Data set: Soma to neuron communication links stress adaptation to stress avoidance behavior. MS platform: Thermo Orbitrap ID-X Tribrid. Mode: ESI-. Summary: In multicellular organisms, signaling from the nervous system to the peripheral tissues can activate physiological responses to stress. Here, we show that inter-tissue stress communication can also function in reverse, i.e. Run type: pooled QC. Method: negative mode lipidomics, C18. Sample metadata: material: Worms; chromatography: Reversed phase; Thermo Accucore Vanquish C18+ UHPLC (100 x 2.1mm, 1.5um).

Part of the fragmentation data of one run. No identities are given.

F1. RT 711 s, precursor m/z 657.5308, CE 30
m/z (Th);relative abundance
92.0942;80
102.9325;100
130.0965;71
479.3918;90

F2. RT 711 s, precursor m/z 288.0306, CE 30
m/z (Th);relative abundance
59.0138;100
185.9637;6
190.9578;2
203.9728;10
227.9733;12
228.9828;3

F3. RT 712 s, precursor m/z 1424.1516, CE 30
m/z (Th);relative abundance
288.2942;100
304.1664;60
605.4100;73
737.5752;94
1002.8325;64

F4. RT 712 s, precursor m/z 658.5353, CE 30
m/z (Th);relative abundance
157.1385;84
307.0386;85
403.1650;92
609.4974;100
631.1572;91
636.4205;87

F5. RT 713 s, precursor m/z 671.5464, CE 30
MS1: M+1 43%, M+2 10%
m/z (Th);relative abundance
88.1862;87
117.8767;86
121.2692;98
238.1367;100
259.8208;84

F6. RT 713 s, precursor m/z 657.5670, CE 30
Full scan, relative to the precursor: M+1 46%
m/z (Th);relative abundance
167.8145;82
208.1826;88
232.5306;78
312.1388;100

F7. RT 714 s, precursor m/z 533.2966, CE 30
m/z (Th);relative abundance
59.0137;100
64.0362;46
99.0458;52
191.7262;47

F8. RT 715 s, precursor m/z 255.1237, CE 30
m/z (Th);relative abundance
87.0091;48
255.1225;100

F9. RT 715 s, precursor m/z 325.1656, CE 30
m/z (Th);relative abundance
67.9718;50
281.2136;100

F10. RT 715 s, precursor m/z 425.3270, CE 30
m/z (Th);relative abundance
52.2262;49
67.7245;50
77.4118;62
136.3850;57
425.3232;100

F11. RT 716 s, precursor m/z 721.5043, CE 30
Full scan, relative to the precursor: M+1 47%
m/z (Th);relative abundance
126.1728;85
222.6250;79
230.5109;86
259.6012;100
514.5747;92
576.1248;79

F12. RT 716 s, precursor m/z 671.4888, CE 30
m/z (Th);relative abundance
81.1471;99
106.3899;100
131.1922;84
484.4456;84
496.9934;83
